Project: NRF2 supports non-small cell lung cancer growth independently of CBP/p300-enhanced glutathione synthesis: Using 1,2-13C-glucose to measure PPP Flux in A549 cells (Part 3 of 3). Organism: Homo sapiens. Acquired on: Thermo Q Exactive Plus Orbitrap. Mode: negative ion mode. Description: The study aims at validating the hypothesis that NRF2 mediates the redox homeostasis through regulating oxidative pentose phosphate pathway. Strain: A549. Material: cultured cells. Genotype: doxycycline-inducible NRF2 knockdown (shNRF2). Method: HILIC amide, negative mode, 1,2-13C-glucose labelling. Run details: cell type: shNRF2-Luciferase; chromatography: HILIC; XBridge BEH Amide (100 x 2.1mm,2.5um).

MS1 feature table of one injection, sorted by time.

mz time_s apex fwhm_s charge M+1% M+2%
119.016 195 4.9e5 9 - - -
269.249 195 4.5e5 7 - - -
236.953 195 4.3e5 1 - - -
227.201 195 4.0e5 6 - - -
213.149 195 3.2e5 9 - - -
297.280 195 3.0e5 10 - - -
91.030 196 4.5e6 1 - - -
61.987 196 2.8e6 5 - - -
212.979 196 2.2e6 21 - - -
102.956 196 1.6e6 7 - - -
129.055 196 5.1e5 14 - - -
185.118 196 3.8e5 6 - - -
65.013 196 1.8e6 11 - - -
146.965 196 7.5e5 2 - - -
280.011 196 5.1e5 1 - - -
83.024 196 3.5e5 11 - - -
114.935 196 3.8e6 6 1 3 45
125.899 196 1.2e6 9 - - -
90.026 196 1.0e6 1 - - -
100.932 196 7.7e5 7 - - -
135.050 197 5.1e5 3 - - -
119.946 197 6.2e5 3 - - -
150.986 197 5.2e5 5 - - -
146.982 198 2.3e6 11 - - -
135.049 198 4.8e5 8 - - -
166.050 198 6.5e5 4 - - -
160.911 198 4.2e5 10 - - -
148.979 198 7.8e5 12 1 8 -
174.001 199 3.1e6 8 1 6 -
200.092 199 5.0e5 3 - - -
176.008 199 2.0e6 7 - - -
148.989 199 1.4e6 12 - - -
158.911 199 5.3e5 10 - - -
60.016 200 2.9e6 1 - - -
140.985 200 7.1e5 10 - - -
189.048 200 3.6e6 8 1 7 3
187.041 200 3.1e6 7 - - -
191.055 200 1.1e6 8 - - -
186.045 200 9.0e5 5 1 12 37
188.052 200 8.4e5 8 1 10 29
244.103 200 4.3e5 3 - - -
190.058 200 3.3e5 6 - - -
307.047 200 6.8e5 8 - - -
243.968 200 5.0e5 8 - - -
152.064 200 4.5e5 3 - - -
242.096 200 4.1e5 4 - - -
308.050 200 3.0e5 6 - - -
254.080 201 9.5e5 2 - - -
309.054 201 4.9e5 8 - - -
256.077 201 3.1e5 3 - - -
512.334 201 4.1e5 2 1 25 -
357.068 201 3.6e5 8 - - -
114.935 201 3.1e6 2 - - -
324.993 201 5.2e5 10 - - -
286.091 201 3.1e5 2 - - -
60.016 202 2.2e6 1 - - -
116.933 202 1.4e6 5 - - -
330.117 202 1.3e6 3 1 17 -
332.124 202 7.6e5 2 - - -
88.039 202 3.8e5 3 - - -
339.904 202 3.1e5 7 - - -
337.906 202 6.7e5 11 - - -
202.108 202 4.7e5 3 - - -
243.062 203 3.8e5 3 - - -
243.099 203 5.8e5 6 - - -
147.044 203 1.1e6 1 - - -
245.975 203 6.3e5 8 - - -
92.033 203 2.1e6 2 - - -
125.899 203 1.1e6 3 - - -
241.093 203 6.2e5 4 - - -
146.907 203 3.3e5 2 - - -
276.085 204 3.9e6 4 1 17 -
222.030 204 3.9e5 3 - - -
232.059 204 3.2e6 4 1 12 -
151.060 204 9.6e5 4 - - -
197.807 204 5.7e5 2 - - -
187.037 204 4.1e5 4 - - -
195.810 204 4.0e5 1 - - -
315.097 204 3.7e5 3 - - -
153.067 204 3.3e5 6 - - -
344.135 204 3.0e5 3 - - -
278.092 204 2.3e6 3 1 13 -
313.052 204 3.9e5 11 - - -
116.049 204 3.9e5 3 - - -
300.046 204 3.3e5 3 - - -
204.047 205 2.1e6 12 - - -
346.142 205 7.3e5 3 - - -
246.075 205 6.3e5 3 - - -
271.070 205 1.0e6 3 1 18 -
188.045 206 5.6e5 3 - - -
327.000 206 3.0e5 13 - - -
244.108 206 2.4e6 3 1 9 -
212.090 206 8.2e5 3 - - -
173.033 206 7.2e5 11 - - -
266.062 206 4.8e5 3 - - -
242.101 206 4.4e6 3 1 14 -
317.065 206 4.0e5 8 - - -
315.058 207 7.4e5 11 - - -
144.065 207 7.1e5 3 - - -
312.157 207 6.3e5 3 - - -
283.164 207 5.6e5 2 - - -
317.126 207 5.4e5 2 - - -
315.120 207 4.8e5 2 - - -
269.026 207 4.3e5 7 - - -
150.986 207 4.2e5 5 - - -
310.151 207 3.4e5 3 - - -
312.121 207 1.7e6 5 1 23 -
171.027 207 1.2e6 9 - - -
314.128 207 1.0e6 7 1 22 23
310.114 207 8.0e5 6 - - -
258.066 207 3.2e5 4 - - -
225.088 207 3.0e5 1 - - -
87.019 207 3.3e5 4 - - -
202.108 207 3.1e5 3 - - -
173.081 207 5.4e5 2 - - -
206.054 207 4.4e5 8 - - -
312.095 207 3.0e5 3 - - -
159.018 208 5.0e6 10 - - -
113.988 208 4.7e5 11 - - -
353.193 208 8.9e5 3 - - -
317.147 208 6.7e5 6 - - -
115.020 208 5.6e5 9 - - -
130.133 208 4.6e5 4 - - -
383.046 208 3.8e5 7 - - -
134.046 208 4.2e6 3 - - -
318.150 208 8.9e5 5 1 12 -
337.013 208 3.4e5 8 - - -
315.140 209 2.3e6 5 - - -
271.032 209 5.9e5 7 - - -
339.020 209 4.4e5 8 - - -
125.899 209 8.5e5 4 - - -
258.075 209 4.4e6 5 1 13 31
197.807 209 5.9e5 2 - - -
195.810 209 5.3e5 3 - - -
160.841 209 4.9e5 2 - - -
225.025 209 4.8e5 6 - - -
162.838 209 4.3e5 5 - - -
262.079 209 3.4e5 3 - - -
316.143 209 4.8e6 5 - - -
92.033 209 3.2e6 11 - - -
268.104 209 1.5e6 6 - - -
226.111 209 7.9e5 6 - - -
270.110 209 5.2e5 4 - - -
436.085 209 4.1e5 5 - - -
225.108 210 4.3e5 5 - - -
130.050 210 1.6e6 4 1 10 22
88.039 210 6.1e5 4 - - -
91.057 211 1.3e6 4 - - -
125.899 211 1.2e6 2 - - -
93.034 211 9.6e5 12 - - -
135.067 211 5.1e5 5 - - -
103.030 211 3.9e5 7 - - -
134.046 211 4.9e6 3 - - -
215.032 211 1.9e6 11 - - -
111.019 211 1.6e6 15 - - -
223.019 211 1.3e6 17 - - -
219.036 211 1.3e6 11 - - -
221.012 211 1.2e6 16 - - -
87.008 211 9.7e5 12 - - -
160.841 211 4.6e5 1 - - -
125.899 212 8.5e5 2 - - -
177.956 212 4.2e5 6 - - -
117.018 212 3.7e5 2 - - -
145.050 213 1.2e6 3 - - -
125.899 213 7.1e5 3 - - -
113.988 213 5.5e5 10 - - -
337.906 213 6.5e5 7 - - -
224.999 213 3.9e5 15 - - -
117.055 213 3.8e5 24 - - -
113.023 213 1.1e6 4 - - -
346.872 213 5.1e5 7 - - -
395.049 213 3.7e5 5 - - -
266.062 213 3.0e5 3 - - -
217.039 214 4.2e6 11 1 5 -
88.996 214 1.4e6 3 - - -
244.108 214 1.1e6 3 1 10 -
89.015 214 4.9e5 3 - - -
292.987 214 3.7e5 8 - - -
348.870 214 3.6e5 6 - - -
168.989 214 4.0e6 2 - - -
163.051 214 1.8e6 6 - - -
217.030 214 5.7e5 5 - - -
61.019 214 3.4e5 3 - - -
242.101 214 1.9e6 3 1 11 -
227.068 214 8.2e5 4 - - -
121.041 214 8.2e5 5 - - -
143.034 214 7.5e5 5 - - -
131.034 214 4.3e5 4 - - -
134.046 214 5.0e6 4 - - -
119.034 214 9.6e5 4 - - -
89.026 214 9.0e5 2 1 13 -
133.041 214 5.2e5 3 - - -
60.016 214 4.4e5 2 - - -
198.074 215 3.1e6 4 1 10 -
131.090 215 2.5e6 1 - - -
115.030 215 2.5e6 4 - - -
71.013 215 2.0e6 6 - - -
73.019 215 1.4e6 6 - - -
312.158 215 1.3e6 3 1 12 -
145.041 215 1.3e6 5 - - -
103.030 215 9.9e5 4 - - -
101.023 215 9.0e5 7 - - -
310.151 215 6.8e5 3 1 22 -
61.019 215 3.1e5 1 - - -
161.045 215 9.7e5 7 - - -
225.061 215 8.3e5 6 1 9 -
219.018 215 8.2e5 1 - - -
264.934 215 5.4e5 2 - - -
130.962 216 3.8e5 1 - - -
172.985 216 2.5e6 4 1 8 7
174.992 216 1.5e6 4 - - -
280.908 216 2.6e6 4 1 5 15
130.930 216 1.3e6 2 - - -
448.831 216 8.8e5 4 - - -
196.946 216 1.3e6 4 - - -
381.972 216 7.6e5 2 - - -
465.933 216 4.2e5 2 - - -
366.867 216 4.1e5 4 - - -
616.754 216 3.8e5 4 - - -
118.930 217 1.3e6 3 - - -
546.808 217 6.4e5 4 - - -
228.064 217 5.9e5 3 - - -
298.010 217 4.1e5 3 - - -
120.927 217 3.9e5 4 - - -
478.821 217 4.1e6 2 1 8 34
226.936 217 2.2e6 3 1 7 13
364.870 217 2.2e6 4 - - -
408.875 217 1.9e6 2 1 7 35
646.744 217 1.4e6 2 1 12 50
378.885 217 1.3e6 4 1 10 24
294.924 217 1.1e6 4 1 7 -
730.706 217 7.3e5 2 1 13 51
462.847 217 7.3e5 3 1 16 27
718.688 217 4.4e5 2 - - -
210.962 217 3.9e5 4 - - -
630.770 217 3.9e5 3 - - -
340.908 217 3.1e5 3 - - -
548.767 217 3.4e6 2 1 7 42
562.782 217 3.0e6 2 1 7 48
492.837 217 1.6e6 2 1 8 31
324.914 217 1.5e6 2 1 7 24
632.728 217 1.3e6 3 1 9 50
576.798 217 1.2e6 2 1 11 46
156.990 217 1.1e6 3 1 6 8
660.760 217 6.5e5 2 - - -
716.690 217 4.5e5 3 - - -
662.758 217 3.6e5 2 - - -
300.878 217 3.0e5 3 - - -
534.791 217 3.0e5 4 - - -
286.854 217 3.0e5 3 - - -
532.793 218 6.2e5 4 - - -
384.840 218 3.6e5 3 - - -
302.065 218 7.0e5 2 - - -
218.103 218 3.9e6 2 1 9 -
132.928 218 8.2e5 4 - - -
371.047 218 6.7e5 2 1 22 -
289.102 219 1.3e6 2 1 15 -
89.940 219 4.6e5 7 - - -
135.067 219 2.2e6 1 - - -
88.039 219 1.8e6 1 - - -
132.056 219 8.3e5 1 - - -
130.930 219 1.9e6 4 - - -
146.925 219 3.2e5 3 - - -
214.012 220 6.1e5 2 - - -
198.038 220 3.5e5 2 - - -
135.067 220 2.9e6 2 - - -
88.039 220 2.2e6 1 1 4 7
115.030 220 1.7e6 1 - - -
114.935 220 1.2e6 2 - - -
119.034 220 6.8e5 2 - - -
133.060 220 5.4e5 2 - - -
134.063 220 3.9e5 2 - - -
125.023 220 4.2e5 6 - - -
73.019 221 1.4e6 2 1 9 -
312.121 221 6.6e5 3 1 19 25
189.040 221 3.5e5 2 - - -
310.114 221 3.0e5 3 - - -
307.112 221 2.0e6 2 1 16 4
88.039 221 1.6e6 1 1 6 -
225.061 221 7.3e5 6 1 8 -
129.055 221 3.7e5 2 - - -
101.023 221 1.2e6 3 - - -
119.034 221 1.2e6 1 1 12 -
227.068 221 1.1e6 4 1 8 -
269.088 221 9.3e5 5 1 15 -
143.034 221 6.5e5 3 - - -
337.906 221 5.1e5 7 - - -
179.055 221 4.2e6 7 1 8 -
115.030 221 2.8e6 5 - - -
271.095 221 2.5e6 5 1 10 -
73.019 221 1.7e6 1 1 8 -
103.030 221 1.1e6 7 - - -
273.101 221 1.1e6 5 1 8 -
61.019 221 4.0e5 3 - - -
163.051 222 1.9e6 7 - - -
145.041 222 1.3e6 6 - - -
60.016 222 1.3e6 1 - - -
87.008 222 5.6e5 8 - - -
131.034 222 3.8e5 3 - - -
134.046 222 4.0e6 6 - - -
160.061 222 3.6e6 3 1 7 11
114.935 222 2.7e6 2 - - -
71.013 222 2.4e6 2 1 11 -
113.023 222 1.3e6 7 - - -
161.045 222 9.2e5 7 - - -
133.041 222 4.7e5 6 - - -
217.119 222 3.8e5 2 1 17 -
114.027 222 3.5e5 5 - - -
75.007 222 1.2e6 1 - - -
114.055 222 3.3e5 9 - - -
226.111 223 8.7e5 2 - - -
268.104 223 6.7e5 2 1 10 25
119.034 223 1.4e6 7 - - -
116.927 223 1.7e6 2 - - -
73.019 223 1.5e6 4 - - -
101.023 223 1.1e6 2 - - -
115.039 223 8.3e5 13 - - -
179.047 223 5.0e5 3 - - -
314.137 223 4.4e5 3 - - -
312.130 223 4.3e5 3 - - -
102.018 223 3.5e5 2 - - -
255.072 223 3.1e5 2 - - -
114.935 223 3.2e6 6 - - -
75.007 223 2.1e6 2 1 3 -
116.933 223 1.6e6 8 - - -
88.003 223 1.3e6 2 - - -
129.055 223 6.3e5 3 1 8 -
257.079 223 5.6e5 2 - - -
134.894 223 5.5e5 1 - - -
217.039 223 5.4e5 5 - - -
195.087 223 3.3e5 3 - - -
116.034 224 2.9e6 1 1 7 12
371.149 224 1.2e6 3 1 17 25
230.007 224 1.0e6 3 1 10 20
121.041 224 8.3e5 6 - - -
369.152 224 6.5e5 2 1 17 -
160.911 224 3.5e5 8 - - -
328.116 224 2.2e6 2 1 11 16
98.024 224 1.7e6 2 1 5 10
74.023 224 1.4e6 3 - - -
130.957 224 8.1e5 7 - - -
228.049 224 7.3e5 3 - - -
244.023 224 6.2e5 3 - - -
84.044 224 4.0e5 2 - - -
315.081 224 3.7e5 2 - - -
121.028 224 3.6e5 13 - - -
217.083 224 3.3e5 3 - - -
328.107 224 2.9e6 3 1 13 6
214.033 224 1.1e6 2 - - -
326.109 224 1.1e6 2 1 20 -
331.055 224 8.0e5 2 1 20 84
104.034 224 6.4e5 2 - - -
317.079 224 4.4e5 2 - - -
168.989 225 3.4e6 6 - - -
158.911 225 3.1e5 9 - - -
60.016 225 4.7e6 1 - - -
230.047 225 7.2e5 6 - - -
150.039 225 7.1e5 4 - - -
185.118 225 3.6e5 15 - - -
134.046 225 4.6e6 1 - - -
212.979 225 1.4e6 11 - - -
61.017 225 2.2e6 4 - - -
123.901 225 7.3e5 8 - - -
140.985 225 3.3e5 12 - - -
125.899 225 3.2e5 2 - - -
232.005 226 1.8e6 7 1 7 10
216.031 226 1.3e6 6 1 7 -
128.004 226 4.9e5 8 - - -
246.021 226 9.4e5 7 1 12 10
199.133 226 3.2e5 13 - - -
116.071 226 2.0e6 2 - - -
61.987 226 4.5e5 6 - - -
157.086 227 4.2e5 15 - - -
224.978 227 6.1e5 5 - - -
143.070 227 4.6e5 11 - - -
172.957 227 3.2e5 8 - - -
168.989 228 2.9e6 3 - - -
222.980 228 4.3e5 3 - - -
184.097 228 5.5e5 4 1 14 -
221.030 228 3.1e5 3 - - -
119.016 228 8.2e5 8 - - -
196.022 228 6.5e5 2 - - -
210.038 228 5.9e5 2 - - -
226.012 228 1.1e6 2 - - -
211.996 228 8.7e5 2 - - -
156.995 229 3.2e5 3 - - -
420.933 229 4.0e5 3 - - -
144.978 229 3.3e5 5 - - -
158.988 229 4.4e6 4 1 5 -
144.972 229 2.5e6 4 1 3 -
114.935 229 2.3e6 3 - - -
338.929 229 1.6e6 3 1 8 20
352.945 229 1.4e6 3 1 10 22
240.952 229 8.9e5 3 - - -
322.955 229 8.8e5 3 1 7 15
336.971 229 7.3e5 3 - - -
324.914 229 7.0e5 4 - - -
238.994 229 6.8e5 4 - - -
436.906 229 5.6e5 3 1 15 28
308.940 229 4.7e5 5 - - -
